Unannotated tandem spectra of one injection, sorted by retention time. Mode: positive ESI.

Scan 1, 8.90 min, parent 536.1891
Peak m/z	relative abundance
99.0760	100
136.0757	95
159.1015	38
81.0693	24
226.0861	18
91.0515	18
97.0241	15
119.0465	14
267.1226	14
127.0371	12
109.0244	10
141.0910	6
285.1331	5
81.0329	5
98.9798	4
184.0730	4

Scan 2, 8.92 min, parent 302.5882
Peak m/z	relative abundance
120.0418	100
124.0375	23
99.0761	21
121.0621	20
92.0468	16
81.0693	16
106.0241	15
250.0709	9
109.0244	4
121.0451	4
85.0271	4

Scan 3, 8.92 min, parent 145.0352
Peak m/z	relative abundance
122.0166	100
121.9636	20
86.0952	11
93.0333	10
84.9585	9
75.0262	9
97.0034	7
145.0353	6
78.9971	6
62.9293	6
128.1051	5
99.0397	5
56.9652	4

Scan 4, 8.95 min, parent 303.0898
Peak m/z	relative abundance
120.0417	100
124.0375	25
121.0621	21
92.0467	17
106.0241	14
121.0451	10
250.0709	9
109.0244	5

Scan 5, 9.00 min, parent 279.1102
Peak m/z	relative abundance
117.0538	100
120.0781	37
85.0271	5

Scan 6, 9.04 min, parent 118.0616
Peak m/z	relative abundance
118.0616	100
91.0516	18
59.0733	8
58.0655	7
62.0842	2
72.0809	1
100.1077	1

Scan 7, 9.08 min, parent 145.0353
Peak m/z	relative abundance
122.0166	100
121.9635	18
86.0952	13
93.0332	10
84.9585	10
75.0262	7
97.0034	7
62.9293	6
145.0354	6
117.0665	5
78.9971	5
99.0397	5
128.1052	4

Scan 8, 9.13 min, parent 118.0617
Peak m/z	relative abundance
118.0617	100
59.0733	31
58.0655	27
91.0516	18
100.1076	4
72.0809	3
95.0456	2
53.0390	1
62.0757	1

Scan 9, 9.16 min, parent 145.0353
Peak m/z	relative abundance
122.0166	100
121.9635	20
93.0332	14
86.0952	13
84.9585	7
97.0034	6
99.0397	6
75.0262	6
62.9293	5
78.9971	5
145.0352	5

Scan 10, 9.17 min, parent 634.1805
Peak m/z	relative abundance
120.0418	100
184.0733	83
86.0952	48
84.0796	25
70.0653	20
104.1016	20
121.0258	14
202.1073	14
124.9980	14
239.0814	12
72.0809	12
180.0655	9
145.0495	9
216.1231	8
64.9776	7
136.0758	7
344.0527	6
123.1141	6
100.0713	6
92.0468	6
81.0694	4
171.1493	4
112.1078	4

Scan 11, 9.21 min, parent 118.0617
Peak m/z	relative abundance
118.0617	100
59.0733	46
58.0655	41
91.0516	17
100.1077	5
72.0809	4
53.0390	3
95.0457	2
62.0769	2

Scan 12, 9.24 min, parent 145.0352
Peak m/z	relative abundance
122.0166	100
128.0475	17
121.9634	15
93.0333	11
86.0952	10
145.0352	7
97.0033	7
62.9293	6
78.9970	5
84.9584	5
75.0262	5
99.0397	5

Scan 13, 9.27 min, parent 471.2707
Peak m/z	relative abundance
341.2072	100
151.0866	27
323.1966	20
169.0972	18
187.1077	11
109.0721	8
471.2703	7
95.0569	6
123.0890	6
184.0733	6
67.0545	6
109.0972	6
86.0952	5

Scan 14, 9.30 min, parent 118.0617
Peak m/z	relative abundance
118.0617	100
59.0733	73
58.0655	65
91.0516	18
100.1077	8
53.0390	6
72.0809	5
95.0457	4
76.9330	4
62.0769	3

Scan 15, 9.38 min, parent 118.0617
Peak m/z	relative abundance
118.0617	100
59.0733	78
58.0655	68
91.0516	15
100.1076	10
72.0809	6
53.0390	4
62.0767	4
95.0457	4
76.9330	3

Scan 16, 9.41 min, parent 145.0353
Peak m/z	relative abundance
122.0166	100
121.9634	23
93.0333	10
86.0952	10
75.0262	10
84.9584	8
145.0351	7
97.0033	7
62.9293	7
128.1052	6
78.9971	5
99.0397	5
128.0476	4
117.0665	4

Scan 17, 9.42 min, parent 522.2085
Peak m/z	relative abundance
120.0418	100
246.1125	92
81.0693	15
259.0925	14
214.0709	12
109.0608	11
184.0733	7
84.0432	5
121.0258	5
86.0952	5
102.0497	4
168.0656	4

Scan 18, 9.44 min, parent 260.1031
Peak m/z	relative abundance
215.0816	100
145.0761	38
155.0604	27
183.0554	23
232.1081	9
260.1030	8
187.0866	6

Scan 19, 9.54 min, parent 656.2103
Peak m/z	relative abundance
121.0257	100
99.0761	17
247.0601	16
81.0693	8
225.0158	4

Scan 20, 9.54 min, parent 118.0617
Peak m/z	relative abundance
59.0733	100
58.0655	89
118.0617	81
91.0516	13
100.1077	12
72.0809	10
53.0390	7
62.0767	6
95.0457	5

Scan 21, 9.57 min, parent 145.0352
Peak m/z	relative abundance
122.0166	100
121.9635	21
86.0952	10
84.9584	7
97.0033	6
62.9293	6
145.0355	5
99.0398	4

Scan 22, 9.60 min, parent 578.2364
Peak m/z	relative abundance
136.0757	100
91.0516	21
165.1274	17
119.0465	16
127.0371	13
81.0693	9
109.0244	9
226.0862	9
123.1141	8
98.9798	8
86.0951	8
85.0636	7
147.1169	7
309.1696	7
183.1380	7
72.0809	5
243.0263	4
97.0242	4
184.0732	4

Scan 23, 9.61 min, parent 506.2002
Peak m/z	relative abundance
506.1998	100
388.1368	78
184.0734	40
86.0952	25
85.0636	21
121.0622	18
276.0844	18
180.0880	10
84.0796	9
104.1017	9
72.0810	8
145.0860	8
70.0653	7
124.9981	6
138.0915	6
136.0758	5
97.0242	4
120.0782	4
109.0246	4
176.0684	4
253.1060	4
406.1476	4
81.0693	3
102.0861	3
127.0735	3
100.0713	3
160.0757	3

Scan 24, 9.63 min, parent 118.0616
Peak m/z	relative abundance
59.0733	100
58.0655	90
118.0617	77
91.0516	15
72.0809	11
100.1076	10
53.0390	7
95.0456	4

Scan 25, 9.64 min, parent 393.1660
Peak m/z	relative abundance
120.0418	100
246.1126	100
81.0693	17
109.0609	12
86.0952	12
184.0734	10
121.0258	5
72.0809	4

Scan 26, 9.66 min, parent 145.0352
Peak m/z	relative abundance
122.0166	100
121.9635	16
86.0952	9
84.9585	7
145.0353	7
62.9294	7
97.0033	5
99.0397	4

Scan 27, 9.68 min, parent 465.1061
Peak m/z	relative abundance
106.0241	100
124.0376	48
250.0710	26
118.0617	25
348.0479	12
190.0499	9
78.0339	8
69.0337	7
109.0245	6
222.0761	5
244.0968	5
146.0601	5
81.0329	5
86.0952	4
184.0758	4
127.0371	4

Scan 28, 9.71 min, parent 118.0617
Peak m/z	relative abundance
59.0733	100
58.0655	84
118.0617	82
100.1076	15
91.0516	13
72.0809	10
53.0390	9
95.0456	6

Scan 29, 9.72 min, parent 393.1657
Peak m/z	relative abundance
246.1125	100
120.0418	94
86.0952	17
81.0693	17
184.0734	16
109.0608	12
84.0796	7
72.0809	6
70.0653	5
102.0861	4
121.0259	4
124.9981	4

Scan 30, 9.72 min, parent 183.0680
Peak m/z	relative abundance
113.9604	100
160.0520	90
72.9373	48
141.9587	39
169.0572	27
159.9693	24
56.9426	21
131.9733	17
138.0571	17
129.0499	14
151.0467	11
90.9451	10
56.9652	9
91.0516	8
130.9656	7
70.0653	6
88.9302	6
148.9772	5
99.9437	4

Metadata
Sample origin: Caenorhabditis elegans
Acquired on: Q Exactive HF
Study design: Comparative metabolomics of C. elegans mutants lacking lysosome-related organelles (glo-1) or carboxylesterases (cest genes) against wild type, to find which modular ascarosides and glucosides depend on them. Worm body (endo) and spent medium (exo) extracts were analysed.
Sample: genotype: cest-33 mutant; material: worm body (endo-metabolome); method: positive ion mode
Dataset: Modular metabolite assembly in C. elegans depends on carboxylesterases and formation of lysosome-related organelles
